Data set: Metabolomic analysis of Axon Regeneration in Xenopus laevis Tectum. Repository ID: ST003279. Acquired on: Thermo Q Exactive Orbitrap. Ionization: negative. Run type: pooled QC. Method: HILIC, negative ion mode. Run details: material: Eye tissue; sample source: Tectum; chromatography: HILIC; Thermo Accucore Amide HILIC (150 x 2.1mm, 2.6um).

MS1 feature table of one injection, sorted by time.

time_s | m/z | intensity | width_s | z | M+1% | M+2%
76 | 146.9072 | 1.7e3 | 11 | - | - | -
76 | 258.8295 | 1.6e3 | 9 | - | - | -
76 | 87.7169 | 1.6e3 | 19 | - | - | -
76 | 317.7319 | 1.4e3 | 14 | - | - | -
76 | 154.9228 | 1.4e3 | 27 | - | - | -
76 | 111.9780 | 1.4e3 | 14 | - | - | -
76 | 87.7146 | 1.2e3 | 81 | - | - | -
76 | 124.9540 | 1.1e3 | 25 | - | - | -
76 | 789.4336 | 1.1e3 | 13 | - | - | -
79 | 213.9163 | 1.9e4 | 15 | - | - | -
79 | 251.8460 | 1.6e4 | 12 | - | - | -
79 | 197.8122 | 1.3e4 | 21 | - | - | -
79 | 195.8157 | 1.2e4 | 9 | - | - | -
79 | 195.8061 | 9.3e3 | 26 | - | - | -
79 | 242.8960 | 8.4e3 | 15 | - | - | -
79 | 170.8833 | 6.4e3 | 13 | - | - | -
79 | 199.8094 | 6.0e3 | 14 | - | - | -
79 | 247.8925 | 5.4e3 | 25 | - | - | -
79 | 197.8137 | 4.8e3 | 26 | - | - | -
79 | 178.8334 | 3.8e3 | 14 | - | - | -
79 | 162.9391 | 3.7e3 | 11 | - | - | -
79 | 288.0882 | 3.7e3 | 13 | - | - | -
79 | 176.8363 | 3.3e3 | 14 | - | - | -
79 | 223.8299 | 2.8e3 | 25 | - | - | -
79 | 232.8585 | 2.7e3 | 13 | - | - | -
79 | 195.7368 | 1.7e3 | 40 | - | - | -
79 | 234.8556 | 1.7e3 | 11 | - | - | -
79 | 180.8305 | 1.4e3 | 9 | - | - | -
81 | 129.9748 | 2.2e4 | 6 | - | - | -
81 | 105.9593 | 7.2e3 | 12 | - | - | -
81 | 220.8343 | 6.6e3 | 14 | - | - | -
81 | 228.8208 | 3.6e3 | 37 | - | - | -
81 | 253.8431 | 2.4e3 | 16 | - | - | -
81 | 286.0727 | 1.9e3 | 26 | - | - | -
81 | 165.0185 | 1.4e3 | 28 | - | - | -
83 | 247.8535 | 1.4e3 | 21 | - | - | -
83 | 113.0013 | 1.3e3 | 15 | - | - | -
86 | 292.8968 | 2.3e4 | 6 | - | - | -
86 | 227.7937 | 2.2e4 | 8 | - | - | -
86 | 114.0163 | 1.5e4 | 17 | - | - | -
86 | 258.9164 | 7.9e3 | 8 | - | - | -
86 | 148.9516 | 7.4e3 | 10 | - | - | -
86 | 352.0728 | 6.6e3 | 8 | 1 | 16 | -
86 | 241.9112 | 5.4e3 | 8 | - | - | -
86 | 173.0843 | 3.9e3 | 10 | - | - | -
86 | 362.1014 | 1.7e3 | 17 | - | - | -
86 | 789.4114 | 1.3e3 | 49 | - | - | -
91 | 137.0082 | 1.3e4 | 17 | - | - | -
91 | 195.8144 | 1.3e4 | 15 | - | - | -
91 | 171.8314 | 1.3e3 | 9 | - | - | -
91 | 230.9860 | 1.2e3 | 10 | - | - | -
93 | 259.8164 | 8.6e3 | 20 | - | - | -
93 | 124.9830 | 5.4e3 | 15 | - | - | -
93 | 177.8442 | 5.3e3 | 20 | - | - | -
93 | 203.8440 | 4.8e3 | 20 | - | - | -
93 | 162.9392 | 4.2e3 | 24 | - | - | -
93 | 163.8462 | 3.9e3 | 18 | - | - | -
93 | 161.8491 | 3.8e3 | 25 | - | - | -
93 | 187.8553 | 3.0e3 | 17 | - | - | -
93 | 441.6815 | 2.3e3 | 13 | - | - | -
93 | 125.8718 | 2.3e3 | 11 | - | - | -
93 | 281.1258 | 2.0e3 | 37 | - | - | -
93 | 211.9156 | 1.9e3 | 30 | - | - | -
93 | 199.8800 | 1.4e3 | 13 | - | - | -
93 | 180.8304 | 1.2e3 | 11 | - | - | -
93 | 282.8414 | 1.1e3 | 20 | - | - | -
96 | 180.8990 | 2.0e4 | 7 | - | - | -
96 | 161.8749 | 1.6e4 | 20 | - | - | -
96 | 158.8458 | 1.5e4 | 10 | - | - | -
96 | 143.8642 | 1.2e4 | 22 | - | - | -
96 | 213.9163 | 9.9e3 | 10 | - | - | -
96 | 187.8729 | 3.2e3 | 25 | - | - | -
96 | 176.8363 | 3.2e3 | 13 | - | - | -
96 | 265.9509 | 2.9e3 | 52 | - | - | -
96 | 157.8622 | 2.9e3 | 25 | - | - | -
96 | 242.8875 | 2.8e3 | 18 | - | - | -
96 | 211.8306 | 2.4e3 | 20 | - | - | -
96 | 163.8720 | 2.2e3 | 26 | - | - | -
96 | 157.8826 | 1.8e3 | 32 | - | - | -
96 | 131.0351 | 1.6e3 | 15 | - | - | -
96 | 165.9022 | 1.1e3 | 26 | - | - | -
97 | 114.0163 | 2.3e4 | 18 | - | - | -
97 | 220.8140 | 2.3e4 | 26 | - | - | -
97 | 224.8033 | 1.5e4 | 8 | - | - | -
97 | 178.8798 | 1.3e4 | 22 | - | - | -
97 | 190.8580 | 1.1e4 | 20 | - | - | -
97 | 249.0994 | 1.1e4 | 24 | - | - | -
97 | 263.1152 | 1.0e4 | 44 | - | - | -
97 | 220.8343 | 7.7e3 | 20 | - | - | -
97 | 236.0807 | 6.7e3 | 20 | - | - | -
97 | 286.0726 | 3.6e3 | 15 | - | - | -
97 | 111.0189 | 3.4e3 | 22 | - | - | -
97 | 112.9526 | 3.0e3 | 25 | - | - | -
97 | 133.9908 | 2.8e3 | 20 | - | - | -
97 | 197.7337 | 2.8e3 | 15 | - | - | -
97 | 189.8530 | 2.5e3 | 10 | - | - | -
97 | 195.7377 | 2.3e3 | 22 | - | - | -
97 | 112.9716 | 2.2e3 | 32 | - | - | -
97 | 197.8823 | 1.7e3 | 17 | - | - | -
97 | 210.0252 | 1.7e3 | 11 | - | - | -
97 | 87.7115 | 1.6e3 | 34 | - | - | -
97 | 177.0124 | 1.6e3 | 23 | - | - | -
97 | 256.8221 | 1.6e3 | 11 | - | - | -
97 | 197.8380 | 1.5e3 | 11 | - | - | -
97 | 253.8269 | 1.5e3 | 22 | - | - | -
97 | 193.0350 | 1.4e3 | 15 | - | - | -
97 | 135.9200 | 1.2e3 | 18 | - | - | -
97 | 198.8896 | 9.8e2 | 8 | - | - | -
99 | 197.8027 | 1.7e4 | 30 | - | - | -
99 | 222.8111 | 7.4e3 | 31 | - | - | -
99 | 179.8414 | 5.0e3 | 15 | - | - | -
99 | 121.9430 | 3.3e3 | 26 | - | - | -
99 | 372.1303 | 2.1e3 | 26 | - | - | -
99 | 181.8368 | 2.0e3 | 17 | - | - | -
99 | 113.0168 | 1.9e3 | 32 | - | - | -
99 | 159.8444 | 1.7e3 | 38 | - | - | -
99 | 195.7812 | 1.7e3 | 11 | - | - | -
99 | 258.8191 | 1.6e3 | 24 | - | - | -
102 | 197.8036 | 1.3e4 | 24 | - | - | -
102 | 173.0843 | 1.2e4 | 15 | - | - | -
102 | 100.9033 | 1.7e3 | 22 | - | - | -
102 | 194.8552 | 1.5e3 | 24 | - | - | -
104 | 158.8459 | 1.9e4 | 34 | - | - | -
104 | 138.0046 | 1.9e4 | 18 | - | - | -
104 | 188.8609 | 1.6e4 | 9 | 1 | 16 | -
104 | 305.9635 | 1.6e4 | 24 | - | - | -
104 | 172.8672 | 1.4e4 | 24 | - | - | -
104 | 230.7662 | 1.4e4 | 12 | - | - | -
104 | 142.8957 | 1.3e4 | 19 | - | - | -
104 | 189.9310 | 1.2e4 | 16 | - | - | -
104 | 265.8775 | 1.1e4 | 18 | - | - | -
104 | 234.7614 | 1.1e4 | 12 | - | - | -
104 | 166.8324 | 9.2e3 | 24 | - | - | -
104 | 182.8961 | 9.1e3 | 18 | - | - | -
104 | 292.8965 | 7.6e3 | 18 | - | - | -
104 | 172.0833 | 6.9e3 | 22 | - | - | -
104 | 229.7908 | 6.8e3 | 14 | - | - | -
104 | 82.9529 | 6.6e3 | 19 | - | - | -
104 | 102.9557 | 6.3e3 | 13 | - | - | -
104 | 238.8581 | 6.1e3 | 22 | - | - | -
104 | 196.9465 | 6.0e3 | 16 | - | - | -
104 | 189.8646 | 5.7e3 | 16 | - | - | -
104 | 144.8940 | 5.7e3 | 19 | - | - | -
104 | 275.8243 | 5.1e3 | 22 | - | - | -
104 | 248.8871 | 4.9e3 | 18 | - | - | -
104 | 336.8592 | 4.7e3 | 28 | - | - | -
104 | 257.7682 | 4.0e3 | 13 | - | - | -
104 | 236.7586 | 3.9e3 | 10 | - | - | -
104 | 179.8618 | 3.9e3 | 17 | - | - | -
104 | 326.8302 | 3.3e3 | 15 | - | - | -
104 | 152.9246 | 2.9e3 | 26 | - | - | -
104 | 90.9935 | 2.5e3 | 11 | - | - | -
104 | 139.8960 | 1.9e3 | 29 | - | - | -
104 | 181.8602 | 1.6e3 | 22 | - | - | -
104 | 121.9120 | 1.3e3 | 22 | - | - | -
104 | 195.8385 | 1.3e3 | 28 | - | - | -
104 | 105.0182 | 1.2e3 | 18 | - | - | -
104 | 161.8644 | 1.1e3 | 20 | - | - | -
106 | 244.8068 | 2.1e4 | 14 | - | - | -
106 | 246.8051 | 2.0e4 | 14 | - | - | -
106 | 146.9377 | 1.7e4 | 20 | - | - | -
106 | 307.9609 | 1.6e4 | 21 | 1 | 12 | 33
106 | 232.7637 | 1.6e4 | 12 | - | - | -
106 | 135.9700 | 1.5e4 | 31 | - | - | -
106 | 312.7314 | 1.3e4 | 9 | - | - | -
106 | 125.8992 | 1.1e4 | 16 | - | - | -
106 | 132.8689 | 9.7e3 | 12 | - | - | -
106 | 161.8417 | 9.1e3 | 24 | - | - | -
106 | 125.8980 | 8.4e3 | 20 | - | - | -
106 | 314.7290 | 8.4e3 | 9 | - | - | -
106 | 310.7336 | 8.2e3 | 9 | - | - | -
106 | 132.8694 | 7.6e3 | 21 | - | - | -
106 | 248.8024 | 6.7e3 | 11 | - | - | -
106 | 273.8274 | 6.3e3 | 18 | - | - | -
106 | 255.7706 | 6.2e3 | 12 | - | - | -
106 | 179.9022 | 6.0e3 | 38 | - | - | -
106 | 253.7728 | 5.8e3 | 9 | - | - | -
106 | 177.8648 | 5.4e3 | 24 | - | - | -
106 | 313.7366 | 5.2e3 | 9 | - | - | -
106 | 210.8837 | 4.9e3 | 24 | - | - | -
106 | 316.7268 | 4.4e3 | 14 | - | - | -
106 | 144.8927 | 4.1e3 | 32 | - | - | -
106 | 315.7344 | 4.0e3 | 14 | - | - | -
106 | 127.8963 | 3.9e3 | 16 | - | - | -
106 | 98.9056 | 3.8e3 | 26 | - | - | -
106 | 238.9317 | 3.2e3 | 29 | - | - | -
106 | 154.9228 | 2.5e3 | 12 | - | - | -
106 | 146.9074 | 2.4e3 | 29 | - | - | -
106 | 104.9527 | 2.4e3 | 29 | - | - | -
106 | 278.1342 | 2.3e3 | 42 | - | - | -
106 | 197.7968 | 2.3e3 | 26 | - | - | -
106 | 146.8910 | 2.2e3 | 17 | - | - | -
106 | 277.8215 | 2.2e3 | 45 | - | - | -
106 | 183.8477 | 2.2e3 | 15 | - | - | -
106 | 317.7322 | 2.1e3 | 13 | - | - | -
106 | 250.8842 | 2.0e3 | 35 | - | - | -
106 | 113.0014 | 1.9e3 | 26 | - | - | -
106 | 112.9900 | 1.6e3 | 38 | - | - | -
106 | 195.7828 | 1.5e3 | 26 | - | - | -
106 | 286.7409 | 1.3e3 | 15 | - | - | -
106 | 309.1016 | 1.0e3 | 45 | - | - | -
109 | 168.9886 | 1.6e4 | 48 | - | - | -
109 | 112.9866 | 1.1e4 | 18 | - | - | -
109 | 167.8360 | 5.4e3 | 26 | - | - | -
109 | 158.8700 | 4.0e3 | 11 | - | - | -
109 | 187.8938 | 2.8e3 | 19 | - | - | -
111 | 169.8328 | 4.2e3 | 26 | - | - | -
111 | 288.0878 | 3.7e3 | 17 | - | - | -
113 | 91.0040 | 1.1e4 | 8 | - | - | -
113 | 172.0834 | 8.5e3 | 13 | - | - | -
113 | 172.0836 | 3.7e3 | 17 | - | - | -
115 | 148.9517 | 1.5e4 | 13 | - | - | -
115 | 224.9826 | 7.7e3 | 13 | - | - | -
115 | 84.9894 | 7.6e3 | 16 | - | - | -
117 | 194.9881 | 1.9e4 | 47 | - | - | -
117 | 265.7504 | 1.6e4 | 12 | - | - | -
117 | 134.0462 | 1.6e4 | 10 | - | - | -
117 | 271.7439 | 6.8e3 | 13 | - | - | -
117 | 156.0559 | 5.5e3 | 10 | - | - | -
117 | 112.9960 | 3.2e3 | 10 | - | - | -
117 | 131.0351 | 2.3e3 | 10 | - | - | -
117 | 288.0831 | 2.1e3 | 44 | - | - | -
119 | 182.8100 | 1.6e4 | 10 | - | - | -
121 | 146.9378 | 2.3e4 | 10 | - | - | -
121 | 185.8652 | 2.3e4 | 12 | - | - | -
121 | 137.0082 | 1.4e4 | 12 | - | - | -
121 | 258.9162 | 9.9e3 | 8 | - | - | -
121 | 136.9089 | 9.6e3 | 14 | - | - | -
121 | 336.8593 | 9.0e3 | 12 | - | - | -
121 | 126.8800 | 7.6e3 | 12 | - | - | -
121 | 188.9327 | 6.6e3 | 12 | - | - | -
121 | 258.8297 | 6.3e3 | 14 | - | - | -
121 | 260.8276 | 5.7e3 | 23 | - | - | -
121 | 326.8303 | 4.7e3 | 12 | - | - | -
121 | 191.9313 | 3.7e3 | 14 | - | - | -
121 | 138.9059 | 3.4e3 | 27 | - | - | -
121 | 145.9409 | 3.0e3 | 14 | - | - | -
121 | 194.9239 | 2.9e3 | 44 | - | - | -
121 | 423.2231 | 2.9e3 | 16 | - | - | -
121 | 229.8151 | 2.9e3 | 14 | - | - | -
121 | 178.9037 | 2.5e3 | 12 | - | - | -
121 | 167.8508 | 2.3e3 | 35 | - | - | -
121 | 181.8994 | 2.2e3 | 19 | - | - | -
121 | 351.9109 | 2.0e3 | 22 | - | - | -
123 | 235.8055 | 7.9e3 | 18 | - | - | -
123 | 199.8232 | 7.7e3 | 16 | - | - | -
123 | 203.8195 | 3.3e3 | 22 | - | - | -
123 | 169.8489 | 2.8e3 | 16 | - | - | -
123 | 204.7934 | 2.3e3 | 12 | - | - | -
123 | 270.7513 | 1.9e3 | 19 | - | - | -
123 | 87.7144 | 1.5e3 | 22 | - | - | -
124 | 172.0915 | 1.0e4 | 10 | - | - | -
124 | 201.8212 | 9.8e3 | 18 | - | - | -
124 | 258.9849 | 9.4e3 | 104 | - | - | -
124 | 286.0894 | 5.1e3 | 27 | - | - | -
124 | 286.0882 | 4.3e3 | 46 | - | - | -
124 | 210.7833 | 3.5e3 | 12 | - | - | -
124 | 199.8109 | 3.3e3 | 29 | - | - | -
124 | 427.1077 | 1.7e3 | 10 | - | - | -
124 | 181.8368 | 1.5e3 | 20 | - | - | -
124 | 251.1150 | 9.7e2 | 18 | - | - | -
127 | 124.9233 | 2.3e4 | 8 | - | - | -
127 | 128.9586 | 2.3e4 | 20 | - | - | -
127 | 208.7862 | 2.2e4 | 12 | - | - | -
127 | 287.7055 | 2.1e4 | 10 | - | - | -
127 | 80.9156 | 2.1e4 | 8 | - | - | -
127 | 138.0046 | 2.1e4 | 22 | - | - | -
127 | 300.0969 | 2.0e4 | 18 | 1 | 14 | -
127 | 135.9700 | 2.0e4 | 14 | - | - | -
127 | 105.9593 | 1.9e4 | 39 | - | - | -
127 | 220.7666 | 1.9e4 | 12 | - | - | -
127 | 78.9176 | 1.8e4 | 8 | - | - | -
127 | 91.0041 | 1.8e4 | 8 | - | - | -
127 | 381.1604 | 1.7e4 | 10 | 1 | 23 | 35
127 | 84.9499 | 1.7e4 | 8 | - | - | -
127 | 314.1126 | 1.6e4 | 42 | - | - | -
127 | 182.8100 | 1.3e4 | 8 | - | - | -
127 | 102.9556 | 1.3e4 | 8 | - | - | -
127 | 237.7650 | 1.3e4 | 8 | - | - | -
127 | 277.1309 | 1.2e4 | 12 | - | - | -
127 | 203.7987 | 1.1e4 | 8 | - | - | -
127 | 283.7100 | 1.1e4 | 10 | - | - | -
127 | 118.0036 | 1.0e4 | 39 | - | - | -
127 | 170.0232 | 1.0e4 | 8 | - | - | -
127 | 197.0424 | 9.3e3 | 8 | - | - | -
127 | 287.0781 | 9.3e3 | 14 | - | - | -
127 | 298.9432 | 9.1e3 | 44 | - | - | -
127 | 594.3226 | 9.0e3 | 39 | 1 | 29 | -
127 | 289.7030 | 8.6e3 | 10 | - | - | -
127 | 190.0036 | 8.5e3 | 20 | - | - | -
127 | 197.8026 | 8.4e3 | 7 | - | - | -
127 | 259.8164 | 8.3e3 | 10 | - | - | -
127 | 226.7608 | 8.2e3 | 16 | - | - | -
127 | 91.0006 | 8.2e3 | 12 | - | - | -
127 | 180.0521 | 6.7e3 | 12 | - | - | -
127 | 247.7495 | 6.3e3 | 8 | - | - | -
127 | 248.0401 | 6.1e3 | 10 | - | - | -
127 | 91.0255 | 4.7e3 | 8 | - | - | -
127 | 231.0710 | 4.0e3 | 10 | - | - | -
127 | 408.1795 | 4.0e3 | 12 | - | - | -
127 | 91.0111 | 3.7e3 | 10 | - | - | -
127 | 172.0202 | 3.6e3 | 8 | - | - | -
127 | 250.7390 | 3.6e3 | 14 | - | - | -
127 | 301.7694 | 3.3e3 | 18 | - | - | -
127 | 91.0053 | 3.1e3 | 9 | - | - | -
127 | 89.0231 | 3.0e3 | 8 | - | - | -
127 | 268.7773 | 2.9e3 | 21 | - | - | -
127 | 332.1232 | 2.8e3 | 14 | - | - | -
127 | 113.0163 | 2.6e3 | 63 | - | - | -
127 | 131.0353 | 2.5e3 | 10 | - | - | -
127 | 231.9456 | 2.4e3 | 10 | - | - | -
127 | 237.0877 | 2.4e3 | 12 | - | - | -
127 | 264.7646 | 2.4e3 | 8 | - | - | -
127 | 299.7718 | 2.3e3 | 17 | - | - | -
127 | 249.7893 | 2.3e3 | 19 | - | - | -
127 | 251.7869 | 2.2e3 | 24 | - | - | -
127 | 75.0075 | 2.2e3 | 14 | - | - | -
127 | 183.9196 | 2.1e3 | 49 | - | - | -
127 | 425.1101 | 1.9e3 | 14 | - | - | -
127 | 71.5203 | 1.8e3 | 44 | - | - | -
127 | 248.7410 | 1.8e3 | 8 | - | - | -
127 | 270.7746 | 1.7e3 | 8 | - | - | -
127 | 87.7083 | 1.5e3 | 44 | - | - | -
127 | 220.1000 | 1.5e3 | 12 | - | - | -
127 | 303.7667 | 1.5e3 | 16 | - | - | -
127 | 132.0193 | 1.4e3 | 7 | - | - | -
127 | 224.9990 | 1.3e3 | 15 | - | - | -
129 | 135.0038 | 1.1e4 | 14 | - | - | -
129 | 172.0833 | 9.2e3 | 12 | - | - | -
129 | 118.0135 | 8.7e3 | 10 | - | - | -
129 | 91.0046 | 8.5e3 | 7 | - | - | -
129 | 104.9527 | 4.3e3 | 17 | - | - | -
129 | 105.0182 | 4.2e3 | 6 | - | - | -
129 | 202.7957 | 2.7e3 | 19 | - | - | -
129 | 98.9479 | 2.2e3 | 8 | - | - | -
129 | 160.9945 | 2.0e3 | 102 | - | - | -
129 | 90.0086 | 1.9e3 | 8 | - | - | -
129 | 267.9531 | 1.7e3 | 18 | - | - | -
129 | 94.0034 | 1.5e3 | 41 | - | - | -
131 | 112.9967 | 3.8e3 | 15 | - | - | -
133 | 148.9517 | 1.0e4 | 10 | - | - | -
133 | 84.9894 | 8.2e3 | 8 | - | - | -
133 | 224.9826 | 6.2e3 | 10 | - | - | -
133 | 208.9875 | 5.2e3 | 82 | - | - | -
134 | 167.8360 | 1.2e3 | 21 | - | - | -
136 | 112.9864 | 1.0e4 | 16 | - | - | -
136 | 790.5405 | 1.5e3 | 16 | - | - | -
136 | 91.8759 | 1.2e3 | 9 | - | - | -
138 | 254.0123 | 2.2e4 | 16 | - | - | -
138 | 252.0143 | 2.1e4 | 16 | - | - | -
138 | 186.0014 | 2.0e4 | 13 | - | - | -
138 | 206.7890 | 1.9e4 | 16 | - | - | -
138 | 204.7911 | 1.7e4 | 16 | - | - | -
138 | 157.8716 | 1.4e4 | 19 | - | - | -
138 | 138.0046 | 1.4e4 | 15 | - | - | -
138 | 124.9233 | 9.8e3 | 16 | - | - | -
138 | 156.0558 | 9.2e3 | 8 | 1 | 17 | -
138 | 285.7079 | 9.1e3 | 13 | - | - | -
138 | 170.0232 | 8.9e3 | 11 | - | - | -
138 | 287.7056 | 7.5e3 | 11 | - | - | -
138 | 80.9155 | 5.4e3 | 9 | - | - | -
138 | 264.1357 | 4.7e3 | 18 | - | - | -
138 | 177.8441 | 3.2e3 | 20 | - | - | -
138 | 315.1160 | 2.9e3 | 17 | - | - | -
138 | 172.1086 | 1.6e3 | 21 | - | - | -
138 | 112.9975 | 1.5e3 | 9 | - | - | -
138 | 87.7138 | 1.1e3 | 33 | - | - | -
140 | 173.0844 | 2.3e4 | 11 | 1 | 14 | -
140 | 172.0833 | 1.5e4 | 13 | - | - | -
140 | 231.9455 | 3.3e3 | 11 | - | - | -
140 | 160.8383 | 3.0e3 | 21 | - | - | -
140 | 112.9962 | 2.3e3 | 18 | - | - | -
140 | 112.9725 | 2.2e3 | 38 | - | - | -
140 | 164.1016 | 2.0e3 | 35 | - | - | -
140 | 428.1217 | 1.6e3 | 18 | - | - | -
140 | 748.5297 | 1.6e3 | 16 | - | - | -
140 | 87.7102 | 1.1e3 | 35 | - | - | -
140 | 197.7779 | 1.0e3 | 16 | - | - | -
140 | 177.8649 | 9.6e2 | 16 | - | - | -
140 | 223.0023 | 9.5e2 | 16 | - | - | -
142 | 107.9927 | 2.3e4 | 19 | - | - | -
142 | 194.9881 | 1.9e4 | 29 | - | - | -
142 | 203.7987 | 1.2e4 | 16 | - | - | -
142 | 260.1407 | 1.2e4 | 23 | - | - | -
142 | 246.1248 | 9.9e3 | 25 | - | - | -
142 | 137.0081 | 9.6e3 | 11 | - | - | -
142 | 195.8057 | 7.2e3 | 11 | - | - | -
142 | 180.0521 | 6.8e3 | 13 | - | - | -
142 | 78.9176 | 6.8e3 | 13 | - | - | -
142 | 231.0709 | 6.2e3 | 16 | - | - | -
142 | 115.0026 | 4.0e3 | 18 | - | - | -
142 | 126.9040 | 3.9e3 | 16 | - | - | -
142 | 131.0351 | 3.4e3 | 11 | - | - | -
142 | 307.9610 | 2.5e3 | 20 | - | - | -
142 | 88.0028 | 2.1e3 | 19 | - | - | -
142 | 345.9828 | 1.7e3 | 93 | - | - | -
142 | 111.0189 | 1.4e3 | 18 | - | - | -
142 | 379.1084 | 1.3e3 | 33 | - | - | -
142 | 387.2307 | 1.2e3 | 9 | - | - | -
142 | 195.7374 | 9.9e2 | 9 | - | - | -
